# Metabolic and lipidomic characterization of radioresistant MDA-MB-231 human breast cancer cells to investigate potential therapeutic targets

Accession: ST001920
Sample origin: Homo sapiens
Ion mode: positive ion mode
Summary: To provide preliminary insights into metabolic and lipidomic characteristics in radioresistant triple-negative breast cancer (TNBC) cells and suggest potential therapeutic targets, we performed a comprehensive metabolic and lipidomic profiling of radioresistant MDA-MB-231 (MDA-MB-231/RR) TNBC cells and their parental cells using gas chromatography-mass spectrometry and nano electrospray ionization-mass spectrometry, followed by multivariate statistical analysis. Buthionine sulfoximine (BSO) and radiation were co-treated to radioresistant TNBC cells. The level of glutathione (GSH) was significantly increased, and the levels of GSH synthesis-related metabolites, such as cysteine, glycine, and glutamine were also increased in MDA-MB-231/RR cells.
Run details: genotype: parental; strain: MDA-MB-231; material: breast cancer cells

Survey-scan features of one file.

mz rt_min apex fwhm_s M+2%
585.7 0.58 1.8e4 1 -
836.6 0.58 1.8e4 3 -
831.7 0.58 1.8e4 1 -
596.8 0.58 1.6e4 1 -
733.6 0.58 2.9e4 1 -
833.4 0.58 2.1e4 7 -
823.2 0.58 2.0e4 10 -
676.3 0.58 1.7e4 3 -
757.6 0.58 1.7e4 2 -
840.5 0.58 1.6e4 2 -
816.7 0.59 3.1e4 7 -
783.6 0.59 3.0e4 6 -
808.5 0.59 2.8e4 5 -
577.5 0.59 2.5e4 12 -
985.6 0.59 2.3e4 2 -
809.1 0.59 2.2e4 2 -
504.6 0.59 2.0e4 3 -
775.6 0.59 1.8e4 3 -
944.6 0.59 1.8e4 3 -
1054.7 0.59 1.6e4 2 -
793.8 0.59 1.6e4 2 -
800.0 0.59 3.2e4 2 -
782.6 0.59 3.1e4 6 -
718.5 0.59 3.0e4 3 -
1124.0 0.59 2.9e4 1 -
790.3 0.59 2.6e4 11 -
805.3 0.59 2.4e4 1 -
1056.3 0.59 2.3e4 2 -
1045.1 0.59 1.6e4 2 -
1010.1 0.59 2.8e4 1 -
783.4 0.59 2.8e4 3 -
747.6 0.59 2.6e4 2 -
815.1 0.59 2.4e4 5 -
1038.2 0.59 2.0e4 5 -
775.3 0.59 1.8e4 2 -
793.4 0.59 1.7e4 5 -
1072.1 0.59 1.6e4 10 -
1087.6 0.59 2.0e4 5 -
575.6 0.59 1.9e4 1 -
688.2 0.59 1.6e4 3 -
771.5 0.59 1.6e4 1 -
1156.4 0.59 1.6e4 1 -
826.1 0.59 1.6e4 4 -
810.4 0.59 2.6e4 3 -
508.7 0.59 2.4e4 4 -
796.4 0.59 2.3e4 7 -
805.5 0.59 2.1e4 3 -
684.2 0.59 2.0e4 2 -
778.1 0.59 1.6e4 1 -
782.4 0.60 3.5e4 3 -
759.4 0.60 3.3e4 15 -
795.2 0.60 2.0e4 11 -
821.3 0.60 1.9e4 1 -
580.5 0.60 1.8e4 2 -
641.1 0.60 1.8e4 1 -
1007.9 0.60 1.8e4 3 -
591.0 0.60 1.6e4 3 -
780.7 0.60 1.6e4 3 -
834.4 0.60 2.0e4 10 -
705.6 0.60 1.6e4 2 -
985.4 0.60 3.1e4 7 -
593.0 0.60 2.4e4 1 -
1041.8 0.60 1.7e4 8 -
579.1 0.60 3.2e4 6 -
532.3 0.60 2.7e4 1 -
576.5 0.60 2.4e4 6 -
790.6 0.60 2.4e4 7 -
797.5 0.60 2.2e4 10 -
504.6 0.60 2.1e4 2 -
1168.5 0.60 2.1e4 2 -
1057.7 0.60 2.0e4 0 -
806.6 0.60 2.0e4 4 -
610.2 0.60 2.0e4 1 -
704.2 0.60 1.7e4 2 -
806.1 0.60 1.7e4 1 -
830.8 0.60 1.6e4 5 -
825.0 0.60 1.6e4 2 -
688.3 0.60 1.6e4 1 -
624.9 0.60 1.7e4 9 -
598.0 0.60 1.6e4 2 -
1034.9 0.61 2.5e4 8 -
533.2 0.61 2.1e4 8 -
609.2 0.61 1.9e4 1 -
768.7 0.61 1.9e4 2 -
834.0 0.61 1.9e4 5 -
531.8 0.61 1.6e4 2 -
823.9 0.61 1.6e4 2 -
800.1 0.61 3.3e4 5 -
744.5 0.61 2.3e4 1 -
1072.1 0.61 2.0e4 10 -
836.0 0.61 1.9e4 2 -
837.4 0.61 1.8e4 3 -
615.1 0.61 1.7e4 2 -
1057.1 0.61 1.6e4 1 -
564.2 0.61 2.9e4 9 -
706.5 0.61 2.9e4 8 -
585.2 0.61 2.5e4 4 -
774.4 0.61 2.4e4 4 -
612.2 0.61 2.3e4 5 -
565.1 0.61 2.0e4 10 -
1169.5 0.61 1.9e4 3 -
627.1 0.61 1.7e4 5 -
840.5 0.61 1.6e4 4 -
796.6 0.61 3.1e4 3 -
749.5 0.61 1.9e4 7 -
769.5 0.61 1.9e4 2 -
1019.2 0.61 1.6e4 2 -
576.9 0.62 2.4e4 12 -
1168.6 0.62 2.0e4 5 -
748.4 0.62 2.0e4 1 -
896.6 0.62 1.8e4 1 -
1071.4 0.62 1.6e4 6 -
578.8 0.62 3.5e4 15 -
733.4 0.62 3.4e4 4 -
822.3 0.62 2.1e4 12 -
1089.5 0.62 2.1e4 3 -
562.5 0.62 2.1e4 3 -
641.0 0.62 2.0e4 7 -
504.5 0.62 1.9e4 2 -
576.1 0.62 1.9e4 4 -
584.5 0.62 1.7e4 1 -
1039.4 0.62 1.7e4 5 -
1008.6 0.62 2.5e4 2 -
985.2 0.62 2.4e4 5 -
735.6 0.62 1.9e4 13 -
897.1 0.62 1.8e4 3 -
1056.3 0.62 1.8e4 5 -
758.2 0.62 3.0e4 3 -
944.0 0.62 2.0e4 3 -
721.0 0.62 1.9e4 4 -
671.4 0.62 1.9e4 6 -
535.1 0.62 1.7e4 4 -
1088.5 0.62 1.6e4 2 -
808.6 0.62 2.9e4 7 -
795.7 0.62 2.1e4 1 -
565.3 0.62 1.8e4 4 -
984.8 0.62 1.7e4 3 -
1058.2 0.62 1.7e4 1 -
614.1 0.62 1.6e4 7 -
622.9 0.62 1.6e4 3 -
790.9 0.63 1.7e4 2 -
1044.4 0.63 1.6e4 7 -
630.9 0.63 1.6e4 1 -
642.1 0.63 1.6e4 1 -
1155.9 0.63 1.6e4 6 -
594.9 0.63 3.4e4 8 -
1036.1 0.63 3.0e4 11 -
596.0 0.63 2.1e4 13 -
1033.4 0.63 1.7e4 3 -
686.1 0.63 1.7e4 4 -
789.5 0.63 3.0e4 1 -
1169.1 0.63 2.8e4 1 -
748.6 0.63 2.4e4 1 -
704.6 0.63 2.2e4 7 -
703.4 0.63 2.4e4 10 -
986.4 0.63 2.4e4 8 -
585.1 0.63 2.3e4 3 -
585.2 0.63 2.1e4 2 -
918.1 0.63 2.0e4 3 -
812.5 0.63 1.9e4 4 -
774.3 0.63 1.9e4 5 -
670.9 0.63 1.8e4 12 -
626.8 0.63 1.7e4 6 -
831.7 0.63 1.7e4 5 -
593.6 0.63 1.7e4 1 -
680.0 0.63 1.7e4 6 -
607.9 0.63 2.3e4 6 -
1155.7 0.63 1.8e4 2 -
794.4 0.64 2.9e4 2 -
762.6 0.64 2.9e4 8 -
592.8 0.64 2.2e4 11 -
1040.2 0.64 2.0e4 4 -
835.8 0.64 1.7e4 3 -
704.0 0.64 1.6e4 1 -
767.1 0.64 2.5e4 1 -
799.2 0.64 1.7e4 2 -
735.8 0.64 1.6e4 1 -
578.5 0.64 3.2e4 1 -
816.8 0.64 3.1e4 1 -
706.6 0.64 2.7e4 5 -
576.6 0.64 2.2e4 2 -
1042.1 0.64 2.1e4 8 -
791.4 0.64 1.6e4 6 -
820.7 0.64 3.3e4 5 -
598.8 0.64 2.2e4 9 -
1034.5 0.64 2.0e4 5 -
730.5 0.64 1.8e4 7 -
744.5 0.64 1.7e4 2 -
1028.3 0.64 1.6e4 3 -
776.4 0.64 1.6e4 4 -
783.7 0.65 2.8e4 4 -
810.5 0.65 2.3e4 4 -
792.4 0.65 1.9e4 6 -
1169.5 0.65 1.8e4 2 -
1031.2 0.65 1.7e4 2 -
759.0 0.65 3.2e4 3 -
522.9 0.65 2.3e4 4 -
815.5 0.65 2.2e4 5 -
834.9 0.65 2.2e4 5 -
812.5 0.65 1.9e4 3 -
